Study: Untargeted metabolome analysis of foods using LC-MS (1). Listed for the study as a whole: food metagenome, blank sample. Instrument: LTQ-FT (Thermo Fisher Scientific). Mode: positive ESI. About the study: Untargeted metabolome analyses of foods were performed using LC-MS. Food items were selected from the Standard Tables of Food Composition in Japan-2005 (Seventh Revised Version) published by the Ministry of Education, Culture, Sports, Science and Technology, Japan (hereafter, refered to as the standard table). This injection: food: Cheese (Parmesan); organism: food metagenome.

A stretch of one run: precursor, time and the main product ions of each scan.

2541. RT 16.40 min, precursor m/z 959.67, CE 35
Vs 70-100% at m/z 760.16 884.66 870.39 840.70 941.50.
S 30-70% at m/z 643.14 841.38 714.53 809.62 729.15 888.90 902.04 707.96 601.62.
M 10-30% at m/z 769.07.

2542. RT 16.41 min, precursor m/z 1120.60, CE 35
Vs 70-100% at m/z 350.09.

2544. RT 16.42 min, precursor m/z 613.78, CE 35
Vs 70-100% at m/z 595.62 463.98.
S 30-70% at m/z 495.41 555.29 497.02.
M 10-30% at m/z 458.54 496.09 387.18 567.92 509.21 498.09 545.17 522.79 501.16 467.23 404.98 439.78 401.09.

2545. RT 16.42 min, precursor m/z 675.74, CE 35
Vs 70-100% at m/z 618.36 504.18.
S 30-70% at m/z 657.93 544.34 480.53 491.18 647.03 526.16 535.20 522.96 474.39 355.97 546.28.
M 10-30% at m/z 646.40 538.46 556.26 628.99 410.98.

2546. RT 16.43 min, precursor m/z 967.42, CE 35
Vs 70-100% at m/z 909.09.
S 30-70% at m/z 874.41 777.51 875.80.
M 10-30% at m/z 920.76 930.99.

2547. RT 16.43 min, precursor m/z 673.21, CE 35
Vs 70-100% at m/z 610.09.
S 30-70% at m/z 626.93 615.19 544.68.
M 10-30% at m/z 655.58 619.32 553.06 184.80.
W 0-10% at m/z 523.84.

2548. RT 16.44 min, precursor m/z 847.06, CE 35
Vs 70-100% at m/z 788.87 823.51 614.10.
S 30-70% at m/z 813.41 673.62 729.13.

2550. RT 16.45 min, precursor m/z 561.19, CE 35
Vs 70-100% at m/z 543.33 340.16.
M 10-30% at m/z 471.21 460.35 443.41.
W 0-10% at m/z 501.30 544.40 493.04 503.02 489.29 386.75 244.06.

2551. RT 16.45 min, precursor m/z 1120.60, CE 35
Vs 70-100% at m/z 1055.06.

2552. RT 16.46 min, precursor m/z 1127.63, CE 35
Vs 70-100% at m/z 968.41 1010.09 993.86.
S 30-70% at m/z 1008.73 997.00.
M 10-30% at m/z 362.52.

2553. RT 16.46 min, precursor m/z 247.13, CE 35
Vs 70-100% at m/z 117.93.
S 30-70% at m/z 230.17.
M 10-30% at m/z 229.09 184.06 201.02.
W 0-10% at m/z 116.05 72.11 211.01.

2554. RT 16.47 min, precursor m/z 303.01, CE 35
Vs 70-100% at m/z 184.92.
M 10-30% at m/z 261.77.
W 0-10% at m/z 284.75.

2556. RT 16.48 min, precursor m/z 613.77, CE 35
Vs 70-100% at m/z 496.25 576.10.
S 30-70% at m/z 378.80 567.46.
M 10-30% at m/z 555.95 550.08 484.15 462.93 498.40 482.09 509.52.

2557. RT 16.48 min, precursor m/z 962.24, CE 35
Vs 70-100% at m/z 943.51 568.35 865.40.
S 30-70% at m/z 824.72 517.25 938.59 510.75.

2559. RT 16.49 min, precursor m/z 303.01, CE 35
Vs 70-100% at m/z 184.91.
M 10-30% at m/z 261.91.
W 0-10% at m/z 284.85 214.67.

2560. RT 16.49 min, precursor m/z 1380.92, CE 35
Vs 70-100% at m/z 1323.06 520.62.

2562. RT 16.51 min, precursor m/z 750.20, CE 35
Vs 70-100% at m/z 632.14 714.41.
S 30-70% at m/z 703.99 692.21 732.27 649.76 680.09.
M 10-30% at m/z 609.83 485.96 684.12 539.77 296.40.

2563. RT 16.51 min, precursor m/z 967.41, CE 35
Vs 70-100% at m/z 909.97 906.98 825.28 854.89.
S 30-70% at m/z 292.35 780.55 821.16 597.37.
M 10-30% at m/z 477.39 942.69.

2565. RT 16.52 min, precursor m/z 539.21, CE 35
Vs 70-100% at m/z 521.07 318.10.
M 10-30% at m/z 503.12.
W 0-10% at m/z 336.09 423.38 227.95 501.00 421.25.

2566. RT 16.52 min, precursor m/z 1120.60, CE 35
Vs 70-100% at m/z 990.15.
M 10-30% at m/z 1061.61 970.96.
W 0-10% at m/z 842.72.

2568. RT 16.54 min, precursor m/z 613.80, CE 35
Vs 70-100% at m/z 495.09 596.32 495.88.
S 30-70% at m/z 592.09 493.04 556.12 455.57 462.89.
M 10-30% at m/z 172.09 548.12 373.33 473.69 555.46 481.94 467.08.

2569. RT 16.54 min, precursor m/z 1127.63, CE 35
Vs 70-100% at m/z 915.92 1041.16 1082.06.
S 30-70% at m/z 846.16.
M 10-30% at m/z 1127.71 1036.26 755.15.

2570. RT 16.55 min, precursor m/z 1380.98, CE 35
Vs 70-100% at m/z 1307.27.
S 30-70% at m/z 633.36 799.14.

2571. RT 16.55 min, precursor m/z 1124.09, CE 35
Vs 70-100% at m/z 993.17 991.42.
S 30-70% at m/z 879.33.
M 10-30% at m/z 628.47.

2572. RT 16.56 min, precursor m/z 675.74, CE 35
Vs 70-100% at m/z 639.77.
S 30-70% at m/z 558.79 534.98 637.82 532.02 542.85 527.08 631.44 507.45 488.32.
M 10-30% at m/z 525.10 505.27 608.18 617.49 425.84 656.87 556.55 630.26.

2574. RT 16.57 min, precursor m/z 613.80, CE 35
Vs 70-100% at m/z 495.89 495.13.
S 30-70% at m/z 484.20 577.09.
M 10-30% at m/z 492.96 477.23 515.60 596.94 528.17 556.43 552.49 487.07 498.30 517.88 482.02 497.02 593.07 475.13.

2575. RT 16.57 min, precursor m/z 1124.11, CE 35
Vs 70-100% at m/z 1105.85 991.78.
S 30-70% at m/z 928.52.

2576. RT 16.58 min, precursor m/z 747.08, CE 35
Vs 70-100% at m/z 710.95.
S 30-70% at m/z 629.51 668.99 620.97 664.73.
M 10-30% at m/z 559.94 518.93 583.99 418.66 729.37 730.09 615.19.

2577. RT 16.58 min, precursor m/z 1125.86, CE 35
Vs 70-100% at m/z 1053.89.
S 30-70% at m/z 1008.69 425.46 978.11.
M 10-30% at m/z 1024.99.

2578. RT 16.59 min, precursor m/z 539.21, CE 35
Vs 70-100% at m/z 521.09.
S 30-70% at m/z 318.12.
M 10-30% at m/z 502.61 456.42 500.91 383.28 503.42 481.60.
W 0-10% at m/z 228.09 353.25 505.14 336.05 389.68 327.30 459.21 358.17.

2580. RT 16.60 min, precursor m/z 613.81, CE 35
Vs 70-100% at m/z 498.15 495.05.
S 30-70% at m/z 538.16 496.87 578.17 574.85 341.30 377.77.
M 10-30% at m/z 596.13 556.14 555.05 567.12 465.20 595.25 451.74 453.40 449.13 575.65.

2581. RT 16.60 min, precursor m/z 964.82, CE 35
Vs 70-100% at m/z 686.85 660.75 748.19.

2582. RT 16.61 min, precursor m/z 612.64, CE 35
Vs 70-100% at m/z 494.73 497.15.
S 30-70% at m/z 554.00 436.86 574.77 490.68.
M 10-30% at m/z 523.95 558.82 484.12 481.24 573.28 596.90 532.27 522.04 397.15 575.49 465.55.
W 0-10% at m/z 323.32.

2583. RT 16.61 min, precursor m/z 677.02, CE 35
Vs 70-100% at m/z 587.26 510.27 596.73 559.09.
S 30-70% at m/z 509.31 458.23 641.21 544.89 537.35 511.32 503.14.

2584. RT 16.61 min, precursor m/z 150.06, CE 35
Vs 70-100% at m/z 132.90.
M 10-30% at m/z 103.88.

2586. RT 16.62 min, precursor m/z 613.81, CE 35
Vs 70-100% at m/z 532.89 496.23.
S 30-70% at m/z 595.67 575.99 497.14 522.21 577.71 467.18 524.96 372.13 290.34.
M 10-30% at m/z 495.45 482.41 514.16 594.85 547.07 538.52 457.93.

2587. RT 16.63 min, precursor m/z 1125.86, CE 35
Vs 70-100% at m/z 1126.02.

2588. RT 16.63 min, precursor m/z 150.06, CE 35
Vs 70-100% at m/z 132.91.
S 30-70% at m/z 103.92.

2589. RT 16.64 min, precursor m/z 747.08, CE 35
Vs 70-100% at m/z 729.22.
S 30-70% at m/z 685.40 702.68 630.11.
M 10-30% at m/z 693.27 647.09 629.22 631.06 554.09 596.03 649.73 471.31 597.99 666.97.
W 0-10% at m/z 688.99 701.00 518.07 708.95.

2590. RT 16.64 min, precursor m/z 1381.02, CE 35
Vs 70-100% at m/z 539.94.

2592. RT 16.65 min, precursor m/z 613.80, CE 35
Vs 70-100% at m/z 545.14 405.24 508.07.
S 30-70% at m/z 565.74 595.02 514.01.
M 10-30% at m/z 392.35 559.15 465.13 595.70 356.20 395.52 482.38 516.45.

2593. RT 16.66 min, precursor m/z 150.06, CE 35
Vs 70-100% at m/z 132.90.
S 30-70% at m/z 103.94.

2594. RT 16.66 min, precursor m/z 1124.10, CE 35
Vs 70-100% at m/z 1095.09 1056.00 1031.36.
S 30-70% at m/z 1050.26 1077.80 990.01 992.21.
M 10-30% at m/z 780.29 502.38.

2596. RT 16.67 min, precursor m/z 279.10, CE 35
Vs 70-100% at m/z 149.96.
S 30-70% at m/z 262.15.
M 10-30% at m/z 232.95 116.01 133.00 261.09.
W 0-10% at m/z 216.06 136.14 204.73.

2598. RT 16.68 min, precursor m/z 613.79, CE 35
Vs 70-100% at m/z 496.25 495.37.
S 30-70% at m/z 482.53 545.18 544.13 466.29 465.02 576.92 468.13.
M 10-30% at m/z 577.91 567.68 474.10 335.27 484.15 373.25.

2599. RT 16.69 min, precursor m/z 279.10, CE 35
Vs 70-100% at m/z 149.98.
S 30-70% at m/z 262.10.
M 10-30% at m/z 233.05 260.96 133.00 116.02.
W 0-10% at m/z 136.11 103.97 204.86.

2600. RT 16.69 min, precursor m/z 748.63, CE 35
Vs 70-100% at m/z 680.24 602.17.
S 30-70% at m/z 582.99 630.85 712.38 690.41 596.99 617.06 631.67.
M 10-30% at m/z 562.12.

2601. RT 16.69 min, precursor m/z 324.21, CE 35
Vs 70-100% at m/z 268.23.
W 0-10% at m/z 225.05.

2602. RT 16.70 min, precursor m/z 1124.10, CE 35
Vs 70-100% at m/z 1058.36.
S 30-70% at m/z 1086.16 971.04.

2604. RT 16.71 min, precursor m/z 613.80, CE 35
Vs 70-100% at m/z 482.27.
M 10-30% at m/z 466.98 577.19 464.27 474.08 392.04 421.44 575.96 385.01.
W 0-10% at m/z 495.96 462.97 578.11.

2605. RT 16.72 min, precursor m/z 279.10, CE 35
Vs 70-100% at m/z 149.96.
S 30-70% at m/z 262.08.
M 10-30% at m/z 132.93 233.03 260.98 116.04.
W 0-10% at m/z 136.10 103.85.

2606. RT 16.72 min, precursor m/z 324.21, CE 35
Vs 70-100% at m/z 268.22.
M 10-30% at m/z 225.01.
W 0-10% at m/z 307.12.

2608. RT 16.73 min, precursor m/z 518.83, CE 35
Vs 70-100% at m/z 403.32.
S 30-70% at m/z 501.41 482.99 421.25 401.20.
M 10-30% at m/z 368.54 387.34 459.25 431.94 422.51 372.06 481.12 389.53 471.93 309.21.
W 0-10% at m/z 370.71 370.02 474.14.

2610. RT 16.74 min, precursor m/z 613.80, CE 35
Vs 70-100% at m/z 556.15.
S 30-70% at m/z 544.28 577.20 523.14 605.47.
M 10-30% at m/z 484.24 495.49 578.04 177.21 496.78 463.88 467.06 568.19 481.37.

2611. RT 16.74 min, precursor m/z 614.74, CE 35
Vs 70-100% at m/z 597.47.
S 30-70% at m/z 467.20 475.20 496.54.
M 10-30% at m/z 225.32 473.94 494.77 468.98 450.32 555.99 497.40 578.24.

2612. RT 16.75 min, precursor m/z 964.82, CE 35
Vs 70-100% at m/z 515.29 834.16.
S 30-70% at m/z 606.29 907.06 920.85.
M 10-30% at m/z 906.24 756.17 600.45 905.07 615.52.

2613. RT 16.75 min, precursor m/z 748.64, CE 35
Vs 70-100% at m/z 711.84 674.27.
S 30-70% at m/z 392.69 651.04 726.31 603.31 617.43.
M 10-30% at m/z 383.58 528.13 710.42 664.67 599.96 689.98 702.61 680.63 631.98 441.17 631.07.

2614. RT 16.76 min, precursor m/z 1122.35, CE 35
Vs 70-100% at m/z 990.15.
M 10-30% at m/z 877.84 1005.21 889.93 791.13.
W 0-10% at m/z 778.14 779.07 746.53 991.05 873.93.

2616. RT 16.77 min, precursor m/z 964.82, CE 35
Vs 70-100% at m/z 720.68.

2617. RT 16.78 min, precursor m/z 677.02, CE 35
Vs 70-100% at m/z 473.07 512.14.
S 30-70% at m/z 503.02 379.11 659.52 658.36 536.19.

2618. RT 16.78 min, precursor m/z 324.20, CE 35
Vs 70-100% at m/z 268.25.
W 0-10% at m/z 224.98 307.13.

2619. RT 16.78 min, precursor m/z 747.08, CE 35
Vs 70-100% at m/z 585.28 631.25 727.57 614.08.
S 30-70% at m/z 615.69 729.29 262.26 672.09.
M 10-30% at m/z 382.83 543.22 621.05 225.77 576.47.

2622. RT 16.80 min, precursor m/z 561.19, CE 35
Vs 70-100% at m/z 340.16 543.33.
M 10-30% at m/z 460.22 489.47 471.22 244.25.
W 0-10% at m/z 358.23 525.08 414.53 341.10 501.44 503.03.

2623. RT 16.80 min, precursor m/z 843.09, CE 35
Vs 70-100% at m/z 694.03 819.79.
S 30-70% at m/z 806.41 726.84 526.46 752.71 784.98 518.09 512.32.
M 10-30% at m/z 604.24 283.46 723.43 754.31 644.49.

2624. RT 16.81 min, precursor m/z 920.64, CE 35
Vs 70-100% at m/z 770.98.
S 30-70% at m/z 770.10 920.92 883.99 735.97 846.23.
M 10-30% at m/z 827.67 595.27 872.18 786.94 880.38 758.79 847.13.

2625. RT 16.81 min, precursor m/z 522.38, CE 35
Vs 70-100% at m/z 390.97.
S 30-70% at m/z 405.13.
M 10-30% at m/z 277.04 392.85 487.48 319.07 376.23 411.49.
W 0-10% at m/z 373.01 261.72 404.11.

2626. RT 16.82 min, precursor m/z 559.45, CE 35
Vs 70-100% at m/z 524.36 430.22.
S 30-70% at m/z 439.06 442.26 470.11 522.80 441.11 413.15 542.11 427.49 469.38 428.18 525.64 523.45 491.91 371.98.
M 10-30% at m/z 456.25 540.40.

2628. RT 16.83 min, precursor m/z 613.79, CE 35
Vs 70-100% at m/z 564.51 553.32 482.41.
S 30-70% at m/z 496.09 464.06 501.88 485.09 524.49 498.14.

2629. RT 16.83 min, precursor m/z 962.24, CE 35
Vs 70-100% at m/z 846.37 925.83 842.09.
S 30-70% at m/z 702.54 758.10 272.27.

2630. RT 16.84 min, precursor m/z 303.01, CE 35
Vs 70-100% at m/z 184.99.
W 0-10% at m/z 284.93 261.78.

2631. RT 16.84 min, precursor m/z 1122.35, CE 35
Vs 70-100% at m/z 990.03.
S 30-70% at m/z 790.06.
M 10-30% at m/z 1064.99 930.34 1038.92 1122.07 890.00 778.33 926.09.
W 0-10% at m/z 547.56 362.11 970.28 566.36.

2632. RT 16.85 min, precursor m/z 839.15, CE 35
Vs 70-100% at m/z 838.77.
S 30-70% at m/z 594.23 815.44.
M 10-30% at m/z 584.49 775.40 781.13 719.54 442.71 712.71.
W 0-10% at m/z 670.17 740.87.

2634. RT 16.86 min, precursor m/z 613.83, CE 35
Vs 70-100% at m/z 495.35.
S 30-70% at m/z 513.41 439.05 331.20.
M 10-30% at m/z 400.08 185.13 508.15 538.12 457.27 554.83 586.65 577.48 556.28.
W 0-10% at m/z 413.50 550.19 206.50.

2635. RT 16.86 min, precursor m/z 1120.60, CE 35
Vs 70-100% at m/z 864.55 990.25.
